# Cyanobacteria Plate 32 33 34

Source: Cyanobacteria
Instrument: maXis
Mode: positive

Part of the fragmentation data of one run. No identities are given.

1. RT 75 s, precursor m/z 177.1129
[{148.0038, 558};{147.0025, 2302};{146.0072, 4655};{140.0107, 550};{137.0030, 1658};{125.0106, 3291};{118.0020, 945};{117.0034, 1804};{116.0057, 9999};{108.9962, 662};{106.9999, 5995};{101.0028, 4150};{99.9872, 593};{97.9948, 1950}]

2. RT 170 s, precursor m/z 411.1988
[{411.1979, 9999};{317.2071, 659};{313.1729, 515};{306.1599, 1579};{305.1571, 7724};{285.0867, 439};{284.1133, 433};{276.2021, 536};{275.2010, 1373};{247.0878, 701};{215.1418, 467};{157.1019, 446};{138.0932, 439}]

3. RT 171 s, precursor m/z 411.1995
[{411.1988, 9999};{409.1844, 641};{393.0580, 867};{373.1590, 546};{373.1030, 589};{306.1599, 1291};{305.1567, 6586};{294.2188, 797};{275.1967, 1568};{261.1282, 1265};{241.1075, 2044};{189.1130, 1178};{159.1160, 858};{147.1200, 589}]

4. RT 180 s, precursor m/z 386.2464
[{386.2450, 7997};{374.1915, 1130};{371.2296, 1380};{370.2305, 2866};{280.1668, 1683};{213.1590, 1174};{205.0789, 3559};{188.0528, 9999};{186.1487, 1329};{185.1641, 3405};{170.1175, 4270};{155.1247, 1100};{154.1218, 3042};{138.0918, 2614}]

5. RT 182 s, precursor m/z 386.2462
[{386.2464, 7709};{370.7312, 660};{370.2330, 2008};{354.2165, 797};{213.1598, 2325};{205.0796, 2043};{194.1562, 682};{189.0542, 1365};{188.0522, 9999};{186.1476, 1449};{185.1651, 2052};{170.1171, 2307};{154.1214, 1326};{138.0916, 1136}]

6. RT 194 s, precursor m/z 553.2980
[{553.2979, 9999};{551.3565, 527};{359.1300, 659};{349.1823, 768}]

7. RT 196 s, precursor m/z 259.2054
[{197.1161, 511};{185.1305, 406};{182.1231, 1025};{181.1231, 9999};{173.1360, 423};{163.1124, 1377};{159.1156, 393};{145.0990, 561};{135.1181, 1330};{121.0610, 469};{109.0997, 435};{107.0834, 1012};{105.0685, 485};{97.0639, 481}]

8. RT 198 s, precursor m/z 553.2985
[{553.3000, 5678};{551.3525, 748};{551.2842, 9999};{550.3298, 680};{229.1437, 538}]

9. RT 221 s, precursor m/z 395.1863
[{395.1852, 9999};{393.2747, 502};{393.2231, 871};{315.1927, 997};{151.1094, 446}]

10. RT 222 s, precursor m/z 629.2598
[{629.2606, 2203};{551.2490, 734};{325.2390, 712};{325.1199, 757};{304.2579, 3413};{303.2537, 9999};{286.2460, 1294};{285.2402, 7328};{243.1096, 848};{229.2155, 976};{211.2056, 2778};{163.0578, 1241};{115.0357, 1348};{109.0990, 795}]

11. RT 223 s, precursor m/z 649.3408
[{649.3392, 9999};{573.2292, 373};{571.2018, 216};{488.2912, 725};{487.2862, 1760};{347.1020, 199};{337.1114, 187};{333.2007, 241};{331.1859, 167};{285.2457, 233};{211.2048, 246}]

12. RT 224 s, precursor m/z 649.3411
[{649.3405, 9999};{573.2357, 785};{568.2261, 612};{489.2986, 345};{488.2911, 1041};{487.2878, 2182};{347.0896, 455};{337.1020, 617};{292.9528, 513}]

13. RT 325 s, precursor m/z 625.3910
[{625.3916, 9999};{623.0284, 905};{622.4465, 560};{622.0245, 1396};{605.4017, 518};{541.0157, 732};{457.9922, 829};{337.0994, 663};{133.0833, 470}]

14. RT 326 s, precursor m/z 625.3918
[{625.3916, 9999};{623.0297, 398};{622.4413, 933};{622.0286, 1741};{337.1048, 705};{331.9573, 432};{270.9850, 523};{259.1152, 563};{247.9333, 461}]

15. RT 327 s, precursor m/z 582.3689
[{582.3672, 9999};{579.3020, 1706};{358.3035, 1636};{357.3005, 5936};{340.2863, 1241};{339.2897, 4400};{315.1943, 1875};{267.2595, 1353};{266.2567, 1058};{265.2522, 5050};{247.2428, 1974};{97.1002, 1016}]

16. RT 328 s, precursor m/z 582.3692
[{582.3686, 9999};{579.2780, 1608};{358.3023, 2721};{357.3000, 7592};{340.2965, 1175};{339.2890, 3201};{283.2635, 1438};{266.2572, 1731};{265.2527, 7295};{247.2414, 2165};{135.1192, 2180}]

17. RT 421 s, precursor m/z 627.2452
[{627.2456, 9999};{567.2211, 1033};{549.2184, 1041};{540.2361, 2551};{511.2293, 1197};{511.1919, 770};{505.2176, 1361};{496.2370, 855};{494.1972, 1396};{469.2201, 1418};{467.2023, 876};{454.1990, 984};{453.1927, 1660};{390.1807, 1069}]

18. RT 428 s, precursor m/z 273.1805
[{273.1818, 9999};{230.2186, 1193};{194.1972, 707};{193.1970, 528};{109.1028, 517}]

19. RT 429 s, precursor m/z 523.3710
[{523.3703, 5683};{291.1899, 202};{274.1823, 1705};{273.1800, 9999}]

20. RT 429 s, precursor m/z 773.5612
[{773.5600, 4111};{609.4396, 287};{523.3692, 443};{351.1777, 258};{274.1826, 1333};{273.1802, 9999}]

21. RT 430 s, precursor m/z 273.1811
[{273.1795, 9999};{248.2263, 266};{231.2219, 150};{230.2199, 1590};{229.2539, 171};{229.2154, 432};{212.2122, 426};{195.2019, 237};{194.1970, 703};{193.1962, 328};{124.1211, 148};{123.1176, 269};{110.1047, 560};{109.1044, 289}]

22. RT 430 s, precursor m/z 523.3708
[{523.3696, 7118};{275.1854, 328};{274.1820, 2234};{273.1802, 9999};{229.2163, 407};{193.2090, 224}]

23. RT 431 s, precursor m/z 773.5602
[{773.5607, 5449};{524.3746, 525};{523.3689, 324};{339.2706, 509};{275.1830, 339};{274.1813, 2644};{273.1800, 9999}]

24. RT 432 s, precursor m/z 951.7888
[{948.7443, 2359};{741.5842, 1557};{724.5781, 2473};{723.5771, 3337};{514.3860, 2912};{513.3817, 5209};{496.3748, 2483};{495.3730, 4763};{322.2007, 1601};{321.1923, 3027};{304.1869, 2510};{303.1844, 9999};{285.1740, 4956};{267.1608, 3828}]

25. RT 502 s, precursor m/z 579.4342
[{579.4332, 6513};{326.2134, 212};{325.2115, 387};{319.2188, 316};{303.2264, 237};{302.2136, 2676};{301.2115, 9999}]

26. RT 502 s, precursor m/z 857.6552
[{857.6550, 2380};{579.4315, 261};{303.2180, 329};{302.2150, 1564};{301.2113, 9999}]

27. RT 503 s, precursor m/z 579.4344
[{579.4326, 7602};{325.2148, 403};{323.1932, 212};{303.2170, 298};{302.2150, 1376};{301.2118, 9999}]

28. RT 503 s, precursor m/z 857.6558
[{857.6568, 3283};{854.5560, 219};{601.5344, 216};{579.4294, 451};{319.2216, 203};{313.2779, 277};{302.2147, 2007};{301.2115, 9999}]

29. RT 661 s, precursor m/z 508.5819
[{508.5824, 9999};{256.3113, 790}]
